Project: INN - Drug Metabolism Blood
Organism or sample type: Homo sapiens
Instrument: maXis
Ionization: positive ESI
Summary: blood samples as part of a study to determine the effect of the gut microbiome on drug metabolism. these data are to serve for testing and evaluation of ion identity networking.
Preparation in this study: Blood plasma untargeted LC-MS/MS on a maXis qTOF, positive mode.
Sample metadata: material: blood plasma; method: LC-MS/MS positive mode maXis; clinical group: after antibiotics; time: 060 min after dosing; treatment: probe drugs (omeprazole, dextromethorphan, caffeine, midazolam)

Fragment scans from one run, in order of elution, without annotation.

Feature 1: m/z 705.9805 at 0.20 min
top (> 70 %): 644.009 | mid (10–30 %): 645.016; 705.980 | low (≤ 10 %): 232.927; 492.848; 602.034; 646.023

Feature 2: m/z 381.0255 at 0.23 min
top (> 70 %): 203.051 | high (30–70 %): 80.948; 381.024 | mid (10–30 %): 196.867; 199.991; 207.012 | low (≤ 10 %): 134.025; 198.861; 200.862; 204.048; 206.892; 216.890; 224.933; 236.981; 244.088; 254.819; 255.039; 257.037; 276.824; 308.768; 315.937; 323.016

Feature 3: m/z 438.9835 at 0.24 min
top (> 70 %): 403.007 | mid (10–30 %): 381.027; 404.015 | low (≤ 10 %): 80.949; 112.894; 114.892; 191.038; 191.072; 196.863; 199.992; 200.860; 206.893; 219.093; 242.926; 254.828; 256.819; 377.011; 382.028; 390.982; 398.983; 405.009; 421.019

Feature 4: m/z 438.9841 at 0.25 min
top (> 70 %): 403.009 | mid (10–30 %): 80.947; 256.821; 381.020; 404.012 | low (≤ 10 %): 82.945; 138.908; 140.902; 154.970; 191.036; 191.076; 198.866; 203.049; 206.891; 207.013; 260.847; 261.011; 290.859; 293.095; 324.724; 383.012; 421.016

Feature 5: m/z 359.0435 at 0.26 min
top (> 70 %): 359.045 | mid (10–30 %): 269.049 | low (≤ 10 %): 104.989; 132.001; 177.960; 189.058; 199.989; 204.025; 225.021; 227.014; 228.018; 240.864; 253.060; 255.036; 270.051; 271.060; 272.063; 287.059; 301.035; 302.037; 313.040; 315.052

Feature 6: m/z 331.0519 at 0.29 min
top (> 70 %): 331.053 | mid (10–30 %): 243.064; 287.055 | low (≤ 10 %): 82.062; 127.999; 154.030; 154.081; 181.067; 183.044; 195.042; 198.012; 203.049; 211.071; 212.016; 225.055; 235.093; 244.066; 261.077; 269.026; 269.050; 305.062; 314.085

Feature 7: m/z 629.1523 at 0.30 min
top (> 70 %): 337.061 | mid (10–30 %): 315.079; 338.064 | low (≤ 10 %): 629.154

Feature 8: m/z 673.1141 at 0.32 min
top (> 70 %): 673.113 | high (30–70 %): 315.080; 337.060 | mid (10–30 %): 381.027 | low (≤ 10 %): 204.022; 229.059; 247.990; 293.092; 317.080; 337.025; 338.063; 339.085; 359.053; 378.017; 380.011; 382.028; 396.999; 418.982; 475.970; 494.975; 638.792; 671.094

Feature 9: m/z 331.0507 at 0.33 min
top (> 70 %): 331.052 | mid (10–30 %): 287.055; 305.062 | low (≤ 10 %): 116.002; 150.978; 155.994; 165.026; 169.028; 181.061; 206.977; 207.047; 211.110; 215.032; 225.055; 226.044; 243.068; 245.047; 251.029; 261.081; 279.084; 306.067; 312.052

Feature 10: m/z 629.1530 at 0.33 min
top (> 70 %): 337.061 | mid (10–30 %): 315.081; 338.064 | low (≤ 10 %): 339.062; 629.154

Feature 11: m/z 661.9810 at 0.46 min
top (> 70 %): 659.979 | high (30–70 %): 622.030 | mid (10–30 %): 203.056; 234.978; 315.085; 375.008; 476.979; 661.986 | low (≤ 10 %): 136.049; 148.984; 169.051; 310.945; 387.973; 441.960; 456.828; 474.030; 479.013; 482.182; 506.032; 528.103; 626.478; 658.885

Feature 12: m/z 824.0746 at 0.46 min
top (> 70 %): 644.014 | high (30–70 %): 203.056 | mid (10–30 %): 112.896; 196.100; 315.079; 556.739; 564.544; 638.020; 643.971; 690.106; 718.018; 725.008 | low (≤ 10 %): 257.952; 396.971; 412.072; 643.933; 645.004; 766.958; 770.783; 801.899

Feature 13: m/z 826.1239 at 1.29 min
top (> 70 %): 622.028 | mid (10–30 %): 188.070; 205.097; 623.038; 644.011 | low (≤ 10 %): 128.047; 205.060; 249.056; 455.874; 490.905; 521.464; 528.042; 537.103; 569.145; 630.784; 646.831; 651.922; 651.961; 665.776; 682.131; 704.829; 716.980

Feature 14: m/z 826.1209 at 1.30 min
top (> 70 %): 622.031 | high (30–70 %): 205.097 | mid (10–30 %): 188.071; 623.031 | low (≤ 10 %): 146.055; 205.133; 206.100; 227.086; 366.149; 393.972; 610.188; 624.067; 625.071; 630.917; 644.006; 647.023; 718.084

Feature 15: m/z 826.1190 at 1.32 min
top (> 70 %): 622.029 | mid (10–30 %): 205.093; 623.033 | low (≤ 10 %): 188.072; 476.007; 540.017; 558.023; 572.855; 624.029; 644.024; 705.979

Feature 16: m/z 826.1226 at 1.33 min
top (> 70 %): 622.029 | mid (10–30 %): 188.069; 205.099; 206.100; 623.038 | low (≤ 10 %): 201.038; 203.051; 290.915; 477.992; 553.244; 643.997; 777.452

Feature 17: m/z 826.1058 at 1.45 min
top (> 70 %): 622.029 | mid (10–30 %): 188.071; 205.096; 623.035 | low (≤ 10 %): 189.073; 206.094; 351.965; 475.991; 540.009

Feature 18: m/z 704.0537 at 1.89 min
top (> 70 %): 644.014 | mid (10–30 %): 645.012 | low (≤ 10 %): 80.946; 84.079; 86.097; 143.058; 226.952; 349.838; 485.023; 516.897; 522.454; 534.785; 573.880; 580.972; 602.033; 646.030; 685.970

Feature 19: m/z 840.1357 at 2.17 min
top (> 70 %): 644.009 | mid (10–30 %): 83.022; 561.957; 568.995; 645.015; 696.800; 732.004; 762.841 | low (≤ 10 %): 314.954; 430.913; 442.108; 526.817; 564.827; 606.008; 608.025; 643.901; 746.782; 836.387

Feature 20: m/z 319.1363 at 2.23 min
top (> 70 %): 319.138 | mid (10–30 %): 239.120; 254.964; 261.130; 280.954 | low (≤ 10 %): 185.116; 212.109; 259.051; 303.270; 317.153

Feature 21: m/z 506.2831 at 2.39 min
top (> 70 %): 506.283 | mid (10–30 %): 159.089; 416.242; 459.254 | low (≤ 10 %): 110.069; 129.068; 129.100; 169.131; 216.131; 222.096; 223.150; 237.095; 245.163; 336.177; 375.043; 380.239; 450.253; 458.849; 473.497; 491.256; 495.799; 502.276

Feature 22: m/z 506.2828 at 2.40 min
top (> 70 %): 506.282 | high (30–70 %): 459.234; 501.783 | mid (10–30 %): 110.071; 147.074; 160.091; 218.105; 234.127; 237.165; 253.182; 263.118; 271.169; 403.084; 423.086; 423.220; 449.775; 462.210; 478.100; 482.253; 484.769; 492.763; 497.025

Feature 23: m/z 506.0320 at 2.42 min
top (> 70 %): 159.093; 506.031 | high (30–70 %): 129.103; 173.129; 349.008; 385.899; 418.982; 454.926; 459.249; 460.252; 462.282 | mid (10–30 %): 131.081; 220.936; 246.110; 256.141; 327.228; 342.979; 401.764; 428.191; 459.915; 474.148; 502.275

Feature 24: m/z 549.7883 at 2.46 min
top (> 70 %): 549.789 | mid (10–30 %): 110.071; 296.146; 324.149 | low (≤ 10 %): 130.062; 138.063; 159.072; 159.091; 175.093; 175.117; 195.088; 199.183; 271.171; 276.976; 290.137; 313.172; 341.185; 375.150; 384.259; 463.738; 464.238; 506.030

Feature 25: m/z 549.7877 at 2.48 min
top (> 70 %): 549.787 | mid (10–30 %): 110.070; 175.121 | low (≤ 10 %): 135.004; 138.068; 209.049; 216.099; 270.118; 276.976; 281.078; 296.153; 296.940; 297.144; 324.145; 326.989; 358.888; 372.149; 470.237; 488.333; 506.915; 508.809; 534.692

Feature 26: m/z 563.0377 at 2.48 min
top (> 70 %): 293.016 | mid (10–30 %): 271.036; 294.015; 295.010 | low (≤ 10 %): 205.100; 210.051; 290.908; 292.876; 292.966; 293.244; 308.980; 310.294; 315.000; 359.395; 401.049; 416.682; 423.963; 434.923; 454.255; 466.966; 500.901; 560.755

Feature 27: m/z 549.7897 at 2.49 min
top (> 70 %): 110.072; 175.121 | high (30–70 %): 110.019; 138.065; 184.043; 225.098; 246.106; 254.154; 271.033; 303.052; 315.003; 325.091; 339.130; 464.934; 473.576; 494.018; 497.079; 506.278; 516.207; 530.816; 534.306; 538.537

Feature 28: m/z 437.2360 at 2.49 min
top (> 70 %): 437.232 | mid (10–30 %): 148.110; 220.116; 295.182; 363.005; 368.959; 394.239 | low (≤ 10 %): 235.163; 286.979; 301.951; 305.079; 323.208; 375.880; 384.055; 403.025; 434.812

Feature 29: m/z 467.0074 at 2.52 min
top (> 70 %): 86.097 | mid (10–30 %): 90.970; 132.102; 295.052; 308.985; 375.417; 385.804; 397.740; 426.907; 444.268; 465.200 | low (≤ 10 %): 87.901; 159.087; 213.920; 219.055; 227.075; 233.074; 350.070; 366.225; 386.896; 429.175; 436.709

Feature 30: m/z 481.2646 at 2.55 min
top (> 70 %): 481.260 | low (≤ 10 %): 113.056; 114.903; 132.101; 140.065; 220.055; 225.048; 228.126; 288.209; 289.192; 332.900; 336.877; 395.213; 402.208; 409.212; 415.118; 422.861; 424.888; 431.242; 438.766; 453.183; 475.735

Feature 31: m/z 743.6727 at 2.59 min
top (> 70 %): 743.671 | high (30–70 %): 299.092; 382.172; 644.015; 681.359; 740.037 | mid (10–30 %): 293.073; 310.063; 337.148; 342.994; 346.036; 420.243; 458.845; 527.294; 567.859; 580.754; 602.278; 641.909; 654.281; 687.866; 735.841; 737.993

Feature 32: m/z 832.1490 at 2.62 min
top (> 70 %): 211.131 | mid (10–30 %): 110.853; 211.090; 644.018; 645.004; 714.404; 790.600 | low (≤ 10 %): 209.108; 212.131; 218.925; 425.030; 507.914; 555.900; 593.052; 606.864; 638.934; 642.695; 651.847; 655.144; 697.855; 747.005; 795.112

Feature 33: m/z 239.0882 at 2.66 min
top (> 70 %): 239.092 | low (≤ 10 %): 120.082; 192.095; 196.993; 210.071

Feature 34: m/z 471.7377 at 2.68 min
top (> 70 %): 86.096; 132.102 | mid (10–30 %): 133.103; 245.183; 296.148; 324.147; 325.151; 397.190; 453.188 | low (≤ 10 %): 110.082; 173.130; 178.097; 201.125; 257.120; 267.022; 288.129; 307.119; 327.146; 371.908; 378.660; 395.089; 442.191

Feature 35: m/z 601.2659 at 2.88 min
top (> 70 %): 301.117 | high (30–70 %): 255.113; 301.154 | mid (10–30 %): 201.064; 225.104; 241.091; 243.113; 256.119; 267.112; 285.125; 299.138; 300.143; 302.120; 411.158; 561.604 | low (≤ 10 %): 224.107; 249.030; 272.202; 281.131; 332.003; 377.129; 469.940

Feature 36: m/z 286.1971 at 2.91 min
top (> 70 %): 286.200 | mid (10–30 %): 85.027; 227.128 | low (≤ 10 %): 80.948; 97.101; 144.101; 206.965; 228.130; 261.021; 262.931; 266.075; 276.912

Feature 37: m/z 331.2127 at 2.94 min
top (> 70 %): 331.210 | low (≤ 10 %): 82.942; 109.098; 174.097; 179.110; 189.104; 196.988; 201.923; 207.125; 232.986; 241.096; 249.138; 267.219; 283.102; 291.117; 293.860; 295.202; 300.991; 301.108; 313.203; 315.143; 329.211

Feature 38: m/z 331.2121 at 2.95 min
top (> 70 %): 257.140; 283.100 | high (30–70 %): 137.096; 144.104; 149.094; 157.105; 190.987; 199.087; 207.063; 209.003; 223.144; 228.010; 233.002; 234.991; 240.096; 247.011; 254.198; 254.960; 285.143; 300.898; 301.209; 322.007

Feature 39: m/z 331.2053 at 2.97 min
top (> 70 %): 331.206 | mid (10–30 %): 109.103; 231.134; 241.099; 283.104; 295.192; 301.117; 302.137 | low (≤ 10 %): 87.117; 111.081; 133.104; 135.004; 171.119; 252.054; 278.252; 291.081; 306.950; 307.191; 309.219; 329.198

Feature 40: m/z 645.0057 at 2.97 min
top (> 70 %): 641.863 | high (30–70 %): 135.002; 286.853; 312.986; 322.877; 398.102; 404.949; 429.525; 443.145; 446.806; 453.215; 464.903; 470.903; 471.085; 472.939; 517.439; 526.006; 558.821; 582.866; 588.250; 620.869; 641.363

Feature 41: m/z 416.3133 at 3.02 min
top (> 70 %): 416.316 | mid (10–30 %): 299.133 | low (≤ 10 %): 181.088; 242.100; 284.119; 287.116; 297.118; 298.141; 301.098; 347.736; 349.109; 354.956

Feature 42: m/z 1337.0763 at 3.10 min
top (> 70 %): 138.054; 204.086 | high (30–70 %): 366.140 | mid (10–30 %): 120.082; 166.048; 186.073; 274.097; 292.099; 657.234; 900.360; 983.467; 1003.176; 1049.325; 1218.087; 1236.642; 1269.698; 1311.270; 1314.806; 1320.084; 1321.593; 1329.773; 1332.464

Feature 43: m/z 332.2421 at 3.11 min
top (> 70 %): 332.243 | high (30–70 %): 85.028 | low (≤ 10 %): 103.037; 135.111; 138.907; 145.050; 153.132; 154.129; 205.051; 245.103; 247.062; 255.170; 256.080; 284.942; 314.258; 315.128; 315.186

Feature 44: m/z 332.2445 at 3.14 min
top (> 70 %): 332.242 | mid (10–30 %): 145.048 | low (≤ 10 %): 144.105; 146.050; 153.127; 225.123; 283.092; 307.117; 327.002; 328.975

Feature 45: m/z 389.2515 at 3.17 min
top (> 70 %): 389.253 | low (≤ 10 %): 121.099; 142.998; 241.975; 262.959; 273.108; 288.874; 330.962; 332.035; 344.198

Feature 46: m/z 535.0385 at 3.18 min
top (> 70 %): 535.035 | high (30–70 %): 188.072; 348.977 | mid (10–30 %): 293.960; 294.959; 302.988; 329.950; 344.022; 347.974; 349.018 | low (≤ 10 %): 189.075; 285.956; 304.980; 320.800; 354.968; 396.968; 408.892; 418.070; 459.320; 509.205; 517.058; 532.107

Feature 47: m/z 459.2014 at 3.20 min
top (> 70 %): 283.169 | mid (10–30 %): 142.934; 265.160; 284.170 | low (≤ 10 %): 80.946; 140.913; 147.091; 153.083; 195.124; 208.088; 215.101; 219.116; 223.109; 266.160; 269.150; 325.129; 325.181; 354.925; 369.185; 404.161; 405.033; 417.102

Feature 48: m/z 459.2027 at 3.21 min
top (> 70 %): 283.167 | mid (10–30 %): 142.939; 223.105; 284.170; 421.075; 435.244 | low (≤ 10 %): 141.017; 186.912; 207.077; 209.084; 243.065; 252.894; 255.149; 261.157; 283.211; 295.145; 313.160; 360.916; 372.935; 415.128; 423.157; 459.204

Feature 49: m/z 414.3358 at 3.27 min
top (> 70 %): 414.334 | mid (10–30 %): 243.037; 293.794; 305.913; 313.201; 351.119; 352.877; 391.044; 397.181 | low (≤ 10 %): 133.099; 159.114; 208.969; 251.060; 267.072; 273.109; 372.173; 373.143; 400.186

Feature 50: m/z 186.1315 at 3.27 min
top (> 70 %): 163.114 | mid (10–30 %): 75.027; 145.102; 156.041; 181.130; 186.132 | low (≤ 10 %): 89.041; 97.022; 117.956; 121.064; 143.024; 146.104; 163.089

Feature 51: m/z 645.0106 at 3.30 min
top (> 70 %): 272.994; 615.249 | high (30–70 %): 222.134; 224.872; 226.951; 273.142; 276.818; 276.966; 298.222; 299.146; 341.113; 387.273; 413.057; 453.369; 466.867; 468.762; 508.825; 529.203; 546.769; 567.865; 625.023; 631.230

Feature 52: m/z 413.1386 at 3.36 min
top (> 70 %): 142.937 | mid (10–30 %): 205.155; 283.110; 413.136 | low (≤ 10 %): 90.977; 141.911; 144.943; 145.090; 175.141; 177.128; 195.137; 255.208; 258.900; 332.089; 353.079; 373.146; 378.145; 387.849; 411.181

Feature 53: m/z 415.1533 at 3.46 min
top (> 70 %): 142.938 | mid (10–30 %): 119.085; 131.089; 163.140; 293.019; 322.279; 339.261; 354.178 | low (≤ 10 %): 82.943; 134.104; 144.934; 173.021; 201.130; 215.185; 227.178; 228.179; 238.145; 239.172; 265.198; 273.223; 397.152; 413.024

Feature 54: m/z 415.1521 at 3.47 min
top (> 70 %): 142.938 | mid (10–30 %): 415.152 | low (≤ 10 %): 82.051; 142.882; 147.075; 158.089; 160.931; 163.106; 185.135; 212.128; 223.104; 236.850; 240.995; 272.198; 276.821; 278.182; 295.090; 313.212; 339.262; 340.270; 355.186; 376.186

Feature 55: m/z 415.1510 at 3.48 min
top (> 70 %): 142.937 | mid (10–30 %): 76.037; 122.024; 126.020; 171.115; 215.177; 247.236; 299.149; 332.224; 337.055; 381.069; 415.149 | low (≤ 10 %): 198.134; 201.162; 232.940; 256.208; 297.103; 297.137; 331.210; 357.005; 374.941; 413.276

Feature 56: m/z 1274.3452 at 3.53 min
top (> 70 %): 1274.336 | high (30–70 %): 874.488; 1223.935; 1264.080 | mid (10–30 %): 358.171; 462.214; 684.322; 761.394; 991.302; 1038.928; 1193.387; 1197.283; 1211.607; 1235.452; 1246.065; 1249.981; 1251.454; 1260.554; 1262.639; 1264.774; 1270.503; 1272.067

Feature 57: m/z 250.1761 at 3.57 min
top (> 70 %): 250.178 | low (≤ 10 %): 104.054; 139.036; 160.985; 161.060; 188.919; 190.813; 194.085

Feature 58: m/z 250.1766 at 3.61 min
top (> 70 %): 250.177 | low (≤ 10 %): 132.995; 177.060; 211.071; 215.957; 247.806

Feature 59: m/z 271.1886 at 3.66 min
top (> 70 %): 271.190 | low (≤ 10 %): 168.094; 195.139; 225.073; 230.242; 242.233; 253.233; 254.212; 255.152

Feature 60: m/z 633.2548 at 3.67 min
top (> 70 %): 299.141; 633.264 | mid (10–30 %): 291.129; 298.102; 300.141; 315.131; 319.137; 408.150; 429.165; 430.163; 541.596 | low (≤ 10 %): 175.084; 229.094; 301.118; 317.112; 459.339; 477.903; 512.970; 514.218; 515.230; 528.226; 617.239

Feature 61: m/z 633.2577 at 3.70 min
top (> 70 %): 633.256 | high (30–70 %): 299.136 | mid (10–30 %): 82.946; 166.088; 205.094; 206.972; 257.094; 300.143; 315.137; 327.149; 333.142; 459.331 | low (≤ 10 %): 174.966; 183.094; 271.137; 325.111; 353.143; 398.827; 428.188; 515.223; 550.977; 591.257

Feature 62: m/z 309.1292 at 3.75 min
top (> 70 %): 309.130 | mid (10–30 %): 82.944; 191.100 | low (≤ 10 %): 107.048; 178.892; 235.166; 274.150; 275.192

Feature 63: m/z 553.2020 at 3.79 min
top (> 70 %): 553.205 | high (30–70 %): 377.173 | mid (10–30 %): 221.005; 331.163; 378.179; 487.200 | low (≤ 10 %): 126.979; 283.182; 287.198; 291.097; 299.134; 322.104; 378.278; 381.249; 389.190; 423.708; 487.006; 488.199; 489.203; 494.298; 502.799; 539.080
